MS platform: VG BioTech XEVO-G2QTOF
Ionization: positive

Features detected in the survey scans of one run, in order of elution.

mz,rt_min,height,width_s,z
277.033,1.16,1.7e2,1,-
116.068,1.17,2.4e2,2,-
263.048,1.17,1.7e2,2,-
344.095,1.17,3.4e2,2,-
263.053,1.17,1.9e2,4,-
131.071,1.17,1.4e2,1,-
128.950,1.17,4.8e2,10,-
130.968,1.17,3.7e2,3,-
174.075,1.17,3.0e2,5,-
72.080,1.18,2.5e2,4,-
145.049,1.18,2.5e2,1,-
264.109,1.18,1.7e2,2,-
278.011,1.18,1.6e2,2,-
367.105,1.18,3.0e2,4,-
186.953,1.18,1.7e2,4,-
232.122,1.18,1.5e2,3,-
223.066,1.18,1.4e2,2,-
150.076,1.18,1.3e2,4,-
352.136,1.18,1.3e2,4,-
127.040,1.19,4.5e2,3,-
396.032,1.19,1.7e2,5,-
136.061,1.19,1.4e2,4,-
162.075,1.22,1.7e2,4,-
263.058,1.22,1.4e2,3,-
110.008,1.22,1.7e2,3,-
152.057,1.22,4.3e2,5,-
256.081,1.22,3.8e2,3,-
277.038,1.22,1.4e2,4,-
124.038,1.23,3.8e2,5,-
186.036,1.23,2.6e2,3,-
146.090,1.23,3.7e2,3,-
152.055,1.23,2.4e2,3,-
202.952,1.23,2.3e2,9,-
337.085,1.23,2.3e2,2,-
210.930,1.23,1.5e2,2,-
130.966,1.24,4.0e2,18,-
127.037,1.24,3.0e2,5,-
146.094,1.24,3.0e2,3,-
143.123,1.24,2.5e2,4,-
138.053,1.24,2.2e2,2,-
215.139,1.24,5.7e2,5,-
130.085,1.24,2.6e2,3,-
263.013,1.24,2.5e2,3,-
113.963,1.24,2.4e2,3,-
146.080,1.24,2.2e2,6,-
275.992,1.24,2.0e2,3,-
156.967,1.24,1.4e2,6,-
186.962,1.25,2.1e2,2,-
134.043,1.25,1.4e2,3,-
128.020,1.25,1.3e2,4,-
307.092,1.25,3.1e2,2,-
238.091,1.25,1.6e2,3,-
246.103,1.25,1.3e2,5,-
277.032,1.26,2.4e2,2,-
148.062,1.26,1.8e2,9,-
143.031,1.26,1.7e2,3,-
101.021,1.26,1.6e2,1,-
145.045,1.26,1.8e2,3,-
152.067,1.26,1.6e2,3,-
381.077,1.28,3.4e2,4,1
153.072,1.28,2.4e2,4,-
97.028,1.28,1.6e2,7,-
337.089,1.28,8.4e2,2,-
160.062,1.28,4.7e2,3,-
405.009,1.28,1.5e2,3,-
156.963,1.28,1.4e2,4,-
307.080,1.29,5.9e2,2,-
353.174,1.29,4.0e2,2,-
241.073,1.29,2.4e2,2,-
153.075,1.29,2.4e2,2,-
145.051,1.29,2.1e2,3,-
646.167,1.29,1.9e2,3,-
367.193,1.29,1.5e2,3,-
160.100,1.29,1.5e2,4,-
137.077,1.29,1.4e2,1,-
380.160,1.29,1.4e2,2,-
166.086,1.29,7.5e2,3,-
352.043,1.29,3.6e2,4,-
172.061,1.29,2.0e2,3,-
322.038,1.29,1.7e2,6,-
309.092,1.29,1.6e2,2,-
160.059,1.30,5.7e2,3,-
127.039,1.30,3.8e2,7,-
117.055,1.30,1.8e2,4,-
315.095,1.30,1.6e2,3,-
174.076,1.30,1.6e2,2,-
166.070,1.30,1.3e2,4,-
289.084,1.31,1.4e2,2,-
168.065,1.31,1.3e2,3,-
523.165,1.31,1.5e2,2,-
177.037,1.31,1.2e2,6,-
150.055,1.32,6.7e2,3,-
82.029,1.32,5.9e2,7,-
442.158,1.32,2.7e2,5,-
142.085,1.32,2.6e2,9,-
162.078,1.32,1.4e2,3,-
300.051,1.33,4.8e2,6,-
100.039,1.33,4.3e2,5,-
336.076,1.33,2.6e2,8,-
159.963,1.33,1.5e2,4,-
226.072,1.34,4.9e2,5,-
241.076,1.34,3.5e2,6,-
344.131,1.34,3.0e2,6,-
133.030,1.34,2.7e2,5,-
148.059,1.34,2.2e2,7,-
133.052,1.34,1.5e2,6,-
128.022,1.34,1.2e2,7,-
146.079,1.37,3.8e2,8,-
157.013,1.37,3.3e2,14,-
220.120,1.37,3.1e2,5,-
142.087,1.37,3.0e2,8,-
215.141,1.37,2.0e2,7,-
342.175,1.37,2.0e2,7,-
137.061,1.37,1.9e2,4,-
176.127,1.37,1.6e2,7,-
524.182,1.37,1.4e2,5,-
540.196,1.37,1.3e2,6,-
100.037,1.38,3.6e2,4,-
169.034,1.38,3.2e2,4,-
128.947,1.38,3.0e2,3,-
303.153,1.38,2.9e2,5,-
182.080,1.38,2.6e2,6,-
117.052,1.38,1.6e2,5,-
344.108,1.38,1.5e2,6,-
172.976,1.38,2.0e2,4,-
362.143,1.38,1.9e2,6,-
206.100,1.38,1.6e2,7,-
352.137,1.38,1.4e2,7,-
145.048,1.39,2.1e2,8,-
220.115,1.39,1.9e2,8,-
264.114,1.40,4.9e2,3,-
98.984,1.40,1.7e2,6,-
139.004,1.40,2.7e2,7,-
163.124,1.40,2.2e2,6,-
198.147,1.41,3.0e2,8,-
352.044,1.41,2.8e2,3,-
154.084,1.42,2.2e2,8,-
202.947,1.42,1.8e2,4,-
332.026,1.42,1.4e2,3,-
302.069,1.42,4.1e2,3,-
347.142,1.42,2.1e2,4,-
174.111,1.42,1.8e2,2,-
162.075,1.43,4.1e2,6,-
465.212,1.43,3.5e2,5,-
127.037,1.43,3.0e2,7,-
265.113,1.43,2.2e2,5,-
465.205,1.44,4.8e2,4,-
182.987,1.44,1.4e2,2,-
302.063,1.44,6.7e2,10,1
130.122,1.44,3.8e2,5,-
307.082,1.44,2.1e2,3,-
138.059,1.44,1.7e2,2,-
176.132,1.44,1.5e2,3,-
137.058,1.45,5.0e2,5,-
176.124,1.45,1.7e2,2,-
116.071,1.45,2.6e2,2,-
102.053,1.45,2.2e2,5,-
211.063,1.45,2.1e2,4,-
189.093,1.45,2.0e2,7,-
337.090,1.46,4.9e2,4,-
233.981,1.46,3.5e2,9,-
382.176,1.46,3.0e2,3,-
352.048,1.46,2.3e2,3,-
189.039,1.46,1.9e2,7,-
305.062,1.46,1.7e2,5,-
150.075,1.46,1.4e2,5,-
182.981,1.46,1.2e2,4,-
201.955,1.47,2.9e2,2,-
211.059,1.47,1.5e2,9,-
109.030,1.47,1.4e2,2,-
145.049,1.47,2.3e2,6,-
382.167,1.47,2.2e2,6,1
291.947,1.47,2.2e2,5,-
101.058,1.47,2.1e2,3,-
291.952,1.49,3.3e2,9,-
381.078,1.49,2.5e2,5,1
300.146,1.49,2.4e2,5,-
256.128,1.49,3.4e2,3,-
111.008,1.49,2.9e2,3,-
142.082,1.49,1.7e2,5,-
139.002,1.52,5.5e2,9,-
206.101,1.52,2.5e2,3,-
232.156,1.52,2.2e2,5,-
170.081,1.52,2.1e2,6,-
263.958,1.52,1.4e2,4,-
129.018,1.52,6.8e2,9,-
241.156,1.52,4.7e2,6,-
282.116,1.52,2.7e2,4,-
144.139,1.52,2.0e2,1,-
317.022,1.52,1.7e2,3,-
393.981,1.52,1.7e2,2,-
182.986,1.53,1.4e2,3,-
158.961,1.54,8.4e2,8,-
282.125,1.54,3.1e2,4,-
230.138,1.54,2.1e2,3,-
233.986,1.54,2.0e2,6,-
144.129,1.54,1.4e2,4,-
193.929,1.54,1.3e2,4,-
184.059,1.54,2.2e2,2,-
247.102,1.54,1.6e2,4,-
292.026,1.54,1.6e2,5,-
201.955,1.55,3.0e2,3,-
346.133,1.55,2.0e2,6,-
147.031,1.55,1.9e2,1,-
202.146,1.55,1.7e2,4,-
85.028,1.55,1.5e2,5,-
162.071,1.55,1.3e2,2,-
277.066,1.56,3.5e2,8,-
381.083,1.56,1.8e2,8,-
120.064,1.56,1.6e2,4,-
241.155,1.56,5.5e2,3,-
127.039,1.56,2.2e2,4,-
288.145,1.56,2.0e2,6,-
158.155,1.56,1.4e2,9,-
202.953,1.57,2.4e2,3,-
206.011,1.57,3.3e2,5,-
152.069,1.57,1.5e2,6,-
170.078,1.58,2.6e2,3,-
288.138,1.58,2.0e2,3,-
229.151,1.58,5.1e2,2,-
157.011,1.58,2.5e2,5,-
664.118,1.58,1.4e2,5,-
229.158,1.59,3.8e2,2,-
178.089,1.59,2.0e2,4,-
162.079,1.59,1.6e2,2,-
146.128,1.59,1.5e2,3,-
346.123,1.59,3.8e2,8,-
206.101,1.59,1.7e2,3,-
232.144,1.59,1.3e2,2,-
242.156,1.59,1.2e2,4,-
160.107,1.60,6.3e2,11,1
146.080,1.60,5.9e2,7,-
142.086,1.60,3.8e2,4,-
292.020,1.60,2.5e2,5,-
135.943,1.60,1.8e2,4,-
202.948,1.60,2.9e2,2,-
381.075,1.60,2.1e2,3,-
130.049,1.61,3.9e2,5,-
256.128,1.61,3.2e2,3,-
145.050,1.61,2.7e2,2,-
291.951,1.61,1.7e2,3,-
146.074,1.61,1.6e2,4,-
113.965,1.61,1.6e2,7,-
277.061,1.62,1.3e2,3,-
186.073,1.62,1.3e2,4,-
232.155,1.62,4.2e2,10,-
193.057,1.62,1.8e2,1,-
241.160,1.63,4.3e2,5,-
381.207,1.64,1.8e2,5,-
153.039,1.67,2.8e2,5,-
110.008,1.67,2.3e2,5,-
128.950,1.67,3.5e2,12,-
211.063,1.68,3.5e2,7,-
135.947,1.68,1.5e2,7,-
198.149,1.68,1.9e2,5,-
133.050,1.68,1.3e2,6,-
292.026,1.69,1.8e2,6,-
263.066,1.69,1.3e2,4,-
319.223,1.70,2.5e2,2,-
113.963,1.70,1.5e2,4,-
130.120,1.70,3.4e2,1,-
130.965,1.71,4.8e2,6,-
333.068,1.71,2.1e2,3,-
229.151,1.71,4.3e2,2,-
335.078,1.71,2.1e2,2,-
184.983,1.71,1.5e2,3,-
270.136,1.71,1.4e2,2,-
206.149,1.71,1.3e2,3,-
241.153,1.72,6.9e2,5,-
117.054,1.72,1.6e2,3,-
292.021,1.73,5.4e2,2,-
204.086,1.73,1.8e2,6,-
277.063,1.74,6.0e2,3,-
111.081,1.74,2.5e2,4,-
151.555,1.74,1.6e2,2,-
205.073,1.74,1.4e2,13,-
165.053,1.75,4.8e2,7,-
136.074,1.75,4.6e2,5,-
127.039,1.75,4.5e2,8,-
130.049,1.75,3.0e2,9,-
163.059,1.75,2.4e2,8,-
85.029,1.75,2.3e2,6,-
321.098,1.75,2.0e2,7,-
133.047,1.75,1.8e2,4,-
226.106,1.75,1.6e2,7,-
165.056,1.76,6.1e2,5,-
202.143,1.76,2.6e2,9,-
242.066,1.76,2.0e2,7,-
128.954,1.77,2.2e2,13,-
97.027,1.77,2.0e2,6,-
174.114,1.77,1.6e2,10,-
464.212,1.81,6.5e2,5,-
170.078,1.81,2.8e2,6,-
328.123,1.83,7.3e2,6,-
388.198,1.83,7.0e2,4,-
170.044,1.83,6.5e2,6,-
176.088,1.83,6.3e2,7,-
93.069,1.83,6.1e2,6,-
146.163,1.83,4.4e2,8,-
242.161,1.83,1.6e2,14,-
230.153,1.83,1.3e2,8,-
273.180,1.85,7.0e2,9,-
416.194,1.85,5.2e2,10,-
116.070,1.85,3.4e2,8,-
226.073,1.85,2.1e2,12,-
156.066,1.85,1.9e2,8,-
244.085,1.85,1.4e2,8,-
86.096,1.87,8.3e2,6,-
206.102,1.87,6.3e2,3,-
182.049,1.87,1.9e2,8,-
169.977,1.87,1.9e2,11,-
149.023,1.87,1.3e2,8,-
130.007,1.88,4.2e2,13,-
146.059,1.88,3.7e2,3,-
98.061,1.88,3.5e2,8,-
168.065,1.88,1.4e2,11,-
322.109,1.88,1.4e2,3,-
188.127,1.90,7.0e2,4,-
153.056,1.90,3.0e2,6,-
179.079,1.90,2.0e2,6,-
260.114,1.90,2.0e2,8,-
171.993,1.90,1.8e2,9,-
143.034,1.91,4.0e2,11,-
117.056,1.91,2.0e2,5,-
259.072,1.94,4.6e2,7,-
299.066,1.94,4.5e2,5,-
139.038,1.94,4.2e2,4,-
186.074,1.94,4.0e2,8,-
151.037,1.94,2.4e2,15,-
141.962,1.94,2.3e2,23,-
533.128,1.94,2.1e2,4,-
287.121,1.94,1.7e2,6,-
82.065,1.94,1.7e2,5,-
169.050,1.94,1.3e2,10,-
302.082,1.95,1.7e2,4,-
182.989,1.95,1.6e2,4,-
178.084,1.96,7.5e2,5,-
129.055,1.96,5.0e2,4,-
346.111,1.96,4.9e2,5,-
187.059,1.96,1.8e2,10,-
146.164,1.97,6.2e2,9,-
170.077,1.97,3.8e2,4,-
411.072,1.97,2.5e2,5,-
349.083,1.97,2.3e2,11,-
102.012,1.97,2.0e2,16,-
152.071,1.97,1.3e2,15,-
183.064,1.98,6.5e2,9,-
193.067,1.98,4.8e2,4,-
291.086,1.98,3.8e2,4,-
259.075,1.99,8.1e2,10,-
184.060,1.99,5.4e2,12,-
150.053,1.99,4.0e2,7,-
216.088,1.99,3.2e2,8,-
170.082,1.99,3.0e2,3,-
137.058,1.99,2.7e2,8,-
514.225,1.99,2.0e2,3,-
129.053,1.99,2.0e2,10,-
326.159,1.99,1.4e2,9,-
307.118,1.99,1.3e2,5,-
198.075,2.01,5.3e2,9,-
298.188,2.01,1.7e2,8,-
204.089,2.03,6.3e2,6,-
353.140,2.03,2.6e2,10,-
313.095,2.03,2.4e2,8,-
135.068,2.03,1.8e2,11,-
209.093,2.04,7.5e2,8,-
145.046,2.04,5.1e2,7,-
119.047,2.04,4.9e2,6,-
253.123,2.04,2.9e2,6,-
204.069,2.04,2.6e2,9,-
212.094,2.04,2.0e2,10,-
490.230,2.04,1.6e2,7,-
99.044,2.04,1.4e2,15,-
476.118,2.04,1.3e2,8,-
305.077,2.04,1.3e2,8,-
145.050,2.08,5.5e2,8,-
209.089,2.08,4.7e2,8,-
258.098,2.08,4.5e2,7,-
195.111,2.08,3.7e2,8,-
319.047,2.08,3.0e2,7,-
462.235,2.08,3.0e2,5,-
168.062,2.08,2.8e2,11,-
400.151,2.08,2.6e2,8,-
287.107,2.08,2.0e2,5,-
149.023,2.08,1.7e2,8,-
337.141,2.08,1.5e2,5,-
199.059,2.08,1.3e2,9,-
166.072,2.10,2.9e2,6,-
163.058,2.10,2.8e2,8,-
233.985,2.10,2.5e2,7,-
172.096,2.10,1.8e2,8,-
167.082,2.10,1.5e2,3,-
336.108,2.10,1.5e2,10,-
286.135,2.11,4.1e2,4,-
181.095,2.11,3.0e2,10,-
333.102,2.11,2.5e2,7,-
326.152,2.11,2.3e2,9,-
97.065,2.11,2.0e2,6,-
365.147,2.11,1.7e2,3,-
130.005,2.11,1.5e2,11,-
